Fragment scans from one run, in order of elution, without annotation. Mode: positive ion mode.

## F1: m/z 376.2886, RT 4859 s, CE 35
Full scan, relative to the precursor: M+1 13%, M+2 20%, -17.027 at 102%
++++ 70-100%:
358.2325 359.0482
+++ 30-70%:
313.1831 341.1266 366.0076
++ 10-30%:
153.1501 181.1962 187.1030 217.2505 223.1003 246.2228 272.0661 274.8979 306.2778 322.6542 328.6789 332.6912 334.0407 334.8894 357.4010
+ 0-10%:
221.1340 311.2666

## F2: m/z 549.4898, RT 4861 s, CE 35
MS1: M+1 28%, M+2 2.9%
++++ 70-100%:
531.2112 532.0444
+++ 30-70%:
237.1477 239.2937 309.0333 313.3582 383.0617
++ 10-30%:
176.9933 193.1531 255.8255 257.2330 296.2301 323.3584 331.2621 344.9807 362.4341 369.0747 405.6901 428.3601 461.5383 477.4742 493.0443 502.1193 504.0143 505.1486 508.0585

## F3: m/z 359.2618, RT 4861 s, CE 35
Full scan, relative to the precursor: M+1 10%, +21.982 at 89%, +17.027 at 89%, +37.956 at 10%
++++ 70-100%:
341.2900
++ 10-30%:
251.2791
+ 0-10%:
313.1751 323.3394

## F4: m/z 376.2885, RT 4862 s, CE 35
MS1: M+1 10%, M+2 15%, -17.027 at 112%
++++ 70-100%:
357.9843
+++ 30-70%:
327.1806 341.2534 367.4060
++ 10-30%:
335.2307 359.2029
+ 0-10%:
122.0575 122.8472 178.8168 180.1814 191.2359 196.8450 222.0988 223.1750 250.9482 292.3491 295.0721 299.9573 331.0599 332.4020 333.1083 345.2441 348.0840 360.1691

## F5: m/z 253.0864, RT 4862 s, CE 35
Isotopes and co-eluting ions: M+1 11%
++++ 70-100%:
150.9838
+++ 30-70%:
235.1843
++ 10-30%:
160.9900 167.0684 179.1105 197.1547 211.1429 225.2359 232.0437 238.0590
+ 0-10%:
94.9803 122.9851 128.9774 147.0476 151.9400 183.1160 195.1074 207.1654 209.1576 217.1746 234.0922

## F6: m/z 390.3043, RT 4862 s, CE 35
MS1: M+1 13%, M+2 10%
++++ 70-100%:
341.3361
++ 10-30%:
359.1702

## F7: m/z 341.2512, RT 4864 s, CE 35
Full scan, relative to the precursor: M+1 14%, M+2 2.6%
++++ 70-100%:
323.2663
+ 0-10%:
247.2950

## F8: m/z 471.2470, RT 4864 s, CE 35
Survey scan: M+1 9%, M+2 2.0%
++++ 70-100%:
430.1457
+++ 30-70%:
217.9744
++ 10-30%:
176.9857 447.9375 453.4819
+ 0-10%:
194.9039 339.1671 425.3929 447.1372

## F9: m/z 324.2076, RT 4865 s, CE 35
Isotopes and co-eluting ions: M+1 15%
++++ 70-100%:
268.1213

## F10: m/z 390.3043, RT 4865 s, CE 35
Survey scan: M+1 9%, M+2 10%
++++ 70-100%:
341.2939
++ 10-30%:
359.0402

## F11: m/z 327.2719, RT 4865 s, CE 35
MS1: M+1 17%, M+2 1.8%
++++ 70-100%:
310.3356
++ 10-30%:
309.3594
+ 0-10%:
111.0298 228.1750 287.1654 292.2667 297.2641 311.3549

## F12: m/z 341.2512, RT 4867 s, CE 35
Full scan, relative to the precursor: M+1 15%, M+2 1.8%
++++ 70-100%:
323.2448
+ 0-10%:
247.1841

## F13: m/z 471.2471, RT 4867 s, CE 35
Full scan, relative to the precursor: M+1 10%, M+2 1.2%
++++ 70-100%:
430.1433
+++ 30-70%:
217.9321
++ 10-30%:
424.9760 447.6597
+ 0-10%:
262.0074 415.1447 417.4930 452.4378 453.4053 461.5385 462.6648

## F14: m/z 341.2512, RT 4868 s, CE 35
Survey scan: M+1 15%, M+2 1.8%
++++ 70-100%:
325.2737
+ 0-10%:
307.2492

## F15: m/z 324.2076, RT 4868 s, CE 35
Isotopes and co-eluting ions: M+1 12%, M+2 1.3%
++++ 70-100%:
268.2375

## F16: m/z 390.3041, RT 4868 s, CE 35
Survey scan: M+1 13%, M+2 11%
++++ 70-100%:
341.3185
+ 0-10%:
359.0576

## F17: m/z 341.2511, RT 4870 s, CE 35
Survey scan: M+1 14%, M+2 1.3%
++++ 70-100%:
323.3088
+ 0-10%:
247.1765

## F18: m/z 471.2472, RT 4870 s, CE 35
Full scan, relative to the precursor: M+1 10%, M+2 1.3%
++++ 70-100%:
430.1602
+++ 30-70%:
217.9850
++ 10-30%:
447.8584 453.2673
+ 0-10%:
429.0896

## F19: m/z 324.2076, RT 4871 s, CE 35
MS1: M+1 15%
++++ 70-100%:
268.2182
+ 0-10%:
212.0927

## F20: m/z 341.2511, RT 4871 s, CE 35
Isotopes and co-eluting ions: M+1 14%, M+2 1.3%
++++ 70-100%:
325.3077
+ 0-10%:
307.2851

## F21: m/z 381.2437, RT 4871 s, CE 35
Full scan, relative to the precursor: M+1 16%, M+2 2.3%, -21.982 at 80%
++++ 70-100%:
363.2842
+ 0-10%:
339.9758

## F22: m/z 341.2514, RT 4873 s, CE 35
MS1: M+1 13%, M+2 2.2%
++++ 70-100%:
325.2758
+ 0-10%:
307.2711

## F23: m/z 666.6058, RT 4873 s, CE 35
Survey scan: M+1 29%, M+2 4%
++++ 70-100%:
648.3987 649.1857
+++ 30-70%:
357.3204 471.8727
++ 10-30%:
313.3550 314.1013 383.9321 459.8304 497.0414 505.1676 525.4553 549.3205 581.3732 594.8790 599.8098 610.5744 621.0306 635.8279 645.2305 649.9661 657.3834

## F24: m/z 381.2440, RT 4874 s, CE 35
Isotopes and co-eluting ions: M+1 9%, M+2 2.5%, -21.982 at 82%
++++ 70-100%:
363.2057

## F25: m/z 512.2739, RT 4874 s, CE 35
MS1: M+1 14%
++++ 70-100%:
494.2628
++ 10-30%:
424.8476 449.3770 463.4313 466.6682 481.7398 489.0582 493.0752 495.5231 503.5550
+ 0-10%:
450.2509

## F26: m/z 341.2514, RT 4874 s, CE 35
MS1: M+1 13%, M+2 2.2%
++++ 70-100%:
324.3845
+++ 30-70%:
323.2693
++ 10-30%:
314.3764
+ 0-10%:
300.7322

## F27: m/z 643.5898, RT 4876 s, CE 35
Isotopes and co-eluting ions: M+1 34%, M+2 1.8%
++++ 70-100%:
625.2926
++ 10-30%:
284.1802 371.1693 391.7934 425.9710 471.7795 526.1742 545.5157 563.8909 567.4644 582.9606 586.1594 597.2543 607.4938 611.5894 620.2398 631.1984

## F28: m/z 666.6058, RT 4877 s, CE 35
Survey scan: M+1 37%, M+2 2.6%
++++ 70-100%:
648.3459
++ 10-30%:
312.7607 357.1497 439.8348 445.2780 461.3331 529.8094 566.7433 588.1336 608.5378 649.2943
+ 0-10%:
571.4949 585.3880 617.5014

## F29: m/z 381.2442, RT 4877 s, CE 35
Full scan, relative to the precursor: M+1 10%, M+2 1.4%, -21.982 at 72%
++++ 70-100%:
363.2802
+ 0-10%:
362.3239

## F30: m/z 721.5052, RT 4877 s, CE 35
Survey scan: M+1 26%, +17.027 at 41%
++++ 70-100%:
703.5974
+++ 30-70%:
477.4601 559.4630 579.3597 603.2618 605.4405 636.7219 648.0756 661.6875 664.2910 674.7708 679.0363 684.7046

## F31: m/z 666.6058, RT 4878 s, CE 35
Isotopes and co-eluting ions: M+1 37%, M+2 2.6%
++++ 70-100%:
626.5262 649.4328 657.9799
+++ 30-70%:
325.0544 435.1141 445.4023 523.2508 535.3831 596.2104 603.2973 622.2155 625.6264 643.5089
++ 10-30%:
320.0050 356.9984 632.4003

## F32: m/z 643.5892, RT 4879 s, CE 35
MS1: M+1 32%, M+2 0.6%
++++ 70-100%:
599.4307 625.3747
+++ 30-70%:
497.2964 585.1280 597.3922 614.8398 626.4376 633.9632
++ 10-30%:
381.2502 409.9728 476.8475 503.0678 543.7847 545.5091 546.5386 561.7836 573.4163 574.9243 584.4362 608.3972 618.0058

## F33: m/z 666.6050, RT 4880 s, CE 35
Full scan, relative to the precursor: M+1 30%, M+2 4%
++++ 70-100%:
648.6435
+++ 30-70%:
551.9182 622.5610
++ 10-30%:
259.1260 274.9695 313.1680 332.1884 401.0496 407.1004 413.2827 420.2224 430.4706 445.4116 525.6390 565.5886 607.0048 617.8096 620.2072 634.9272

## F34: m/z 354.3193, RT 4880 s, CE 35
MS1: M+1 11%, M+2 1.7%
++++ 70-100%:
313.2680
+++ 30-70%:
331.0192
++ 10-30%:
336.3720
+ 0-10%:
295.2754

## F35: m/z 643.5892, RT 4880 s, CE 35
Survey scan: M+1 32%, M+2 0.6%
++++ 70-100%:
626.5632
+++ 30-70%:
598.3911 599.8663 609.0671 627.3409
++ 10-30%:
219.1045 328.3992 390.2745 398.2964 488.8681 505.4490 559.6273 562.3332 599.2347 600.6027 616.3111

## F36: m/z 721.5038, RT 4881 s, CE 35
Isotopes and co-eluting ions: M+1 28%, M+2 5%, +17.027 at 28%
++++ 70-100%:
371.4359 689.4295 703.5750
+++ 30-70%:
473.5193 675.4894 698.1910 713.8620
++ 10-30%:
290.9817 433.3546 679.9784 680.7809

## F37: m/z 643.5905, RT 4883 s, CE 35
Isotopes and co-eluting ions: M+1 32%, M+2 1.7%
++++ 70-100%:
306.2271 634.6132
+++ 30-70%:
283.3142 324.1208 529.4330 551.4775 584.4160 611.7258 626.0156

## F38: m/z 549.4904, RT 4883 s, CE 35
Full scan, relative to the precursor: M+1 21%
++++ 70-100%:
239.1316 311.2904 531.4880
+++ 30-70%:
313.2607 345.3562 490.0783 503.1827 513.4166 519.8530 530.6298
++ 10-30%:
265.1423 295.3282 312.0118 325.3134 434.3892 447.2067 477.0612 479.6575 504.8529 508.1755 511.6818 532.3615 540.0269

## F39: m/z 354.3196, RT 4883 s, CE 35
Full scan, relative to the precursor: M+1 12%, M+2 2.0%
++++ 70-100%:
313.2453
+++ 30-70%:
331.1014
++ 10-30%:
326.3871
+ 0-10%:
295.2621 336.2873

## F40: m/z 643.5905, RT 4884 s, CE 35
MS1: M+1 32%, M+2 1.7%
++++ 70-100%:
563.4504 626.6176
+++ 30-70%:
452.0546 552.2494 603.1292 606.5121 627.3580 628.6696 636.2497
++ 10-30%:
353.1420 388.1584 467.3318 540.1088 574.6432 581.8018 635.3289

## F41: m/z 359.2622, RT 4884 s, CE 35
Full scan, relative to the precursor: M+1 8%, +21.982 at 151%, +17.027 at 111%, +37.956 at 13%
++++ 70-100%:
341.3655
++ 10-30%:
251.3127
+ 0-10%:
298.0458

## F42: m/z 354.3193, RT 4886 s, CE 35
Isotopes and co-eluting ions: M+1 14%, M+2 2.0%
++++ 70-100%:
313.2427
+++ 30-70%:
331.0696
++ 10-30%:
326.4068
+ 0-10%:
295.2220 336.3122

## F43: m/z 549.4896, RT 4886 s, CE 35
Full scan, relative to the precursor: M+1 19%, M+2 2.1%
++++ 70-100%:
531.3139
++ 10-30%:
221.0571 239.2325 313.3644 503.4151 508.1943 528.4304 532.3626 540.9102
+ 0-10%:
175.0690 223.9162 410.2262 419.7388 435.8592 489.8047 507.5027 517.0660 525.4883 539.8441

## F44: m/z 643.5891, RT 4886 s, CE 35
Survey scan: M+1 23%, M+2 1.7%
++++ 70-100%:
627.0963
+++ 30-70%:
415.3897 426.2161 562.9935 608.4892 622.4231 623.8578
++ 10-30%:
254.2228 266.9536 319.1482 370.3392 399.2884 405.2054 409.1362 477.0936 552.0042 577.2798 581.5438 598.2090 613.4461 617.4227 624.5244 626.0645 637.0987

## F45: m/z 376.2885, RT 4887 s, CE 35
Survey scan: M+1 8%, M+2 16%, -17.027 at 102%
++++ 70-100%:
358.3788 359.4251
+++ 30-70%:
341.3287
++ 10-30%:
145.1244 176.9795 187.9016 242.2311 263.0948 300.0676 332.0710 334.6811 340.7004 345.1551 348.4165 361.3712 367.4016
+ 0-10%:
247.1102

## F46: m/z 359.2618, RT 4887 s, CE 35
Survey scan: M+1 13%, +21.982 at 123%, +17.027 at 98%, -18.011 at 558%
++++ 70-100%:
341.3611
++ 10-30%:
265.3283 323.2843
+ 0-10%:
313.2562 331.2120

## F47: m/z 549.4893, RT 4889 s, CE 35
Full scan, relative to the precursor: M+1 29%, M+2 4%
++++ 70-100%:
531.4169
+++ 30-70%:
239.1838 313.2123
++ 10-30%:
237.2630 312.0935 455.9162 475.3463 477.0845 489.4749 516.7907 525.0307 526.2512 530.4152
+ 0-10%:
255.1696 466.4760 491.5402 501.3320 519.4083

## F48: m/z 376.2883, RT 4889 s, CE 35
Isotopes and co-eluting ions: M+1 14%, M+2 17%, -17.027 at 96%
++++ 70-100%:
357.9093 358.9402
+++ 30-70%:
340.8326
++ 10-30%:
184.2342 200.1962 264.1147 271.1855 291.2816 311.7028 327.1562 330.7325 331.3872 334.7341
+ 0-10%:
119.8645 171.0402 272.1940

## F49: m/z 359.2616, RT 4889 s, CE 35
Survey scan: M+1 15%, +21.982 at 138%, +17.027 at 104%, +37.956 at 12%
++++ 70-100%:
341.2940
++ 10-30%:
251.2416
+ 0-10%:
247.1029 323.1996

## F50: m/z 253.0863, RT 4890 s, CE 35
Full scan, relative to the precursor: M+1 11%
++++ 70-100%:
151.0504
+++ 30-70%:
235.1911
++ 10-30%:
128.9696 197.1717 217.0561 225.1133 232.0514 238.0288
+ 0-10%:
149.0579 155.0260 165.0538 179.0567 185.1204 211.2440 240.8030

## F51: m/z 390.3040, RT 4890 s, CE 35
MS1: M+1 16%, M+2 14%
++++ 70-100%:
341.3161
+ 0-10%:
359.0693

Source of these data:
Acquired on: LTQ-FT (Thermo Fisher Scientific)
Sample: blank or medium control
Project: LC-MS analysis of parsley
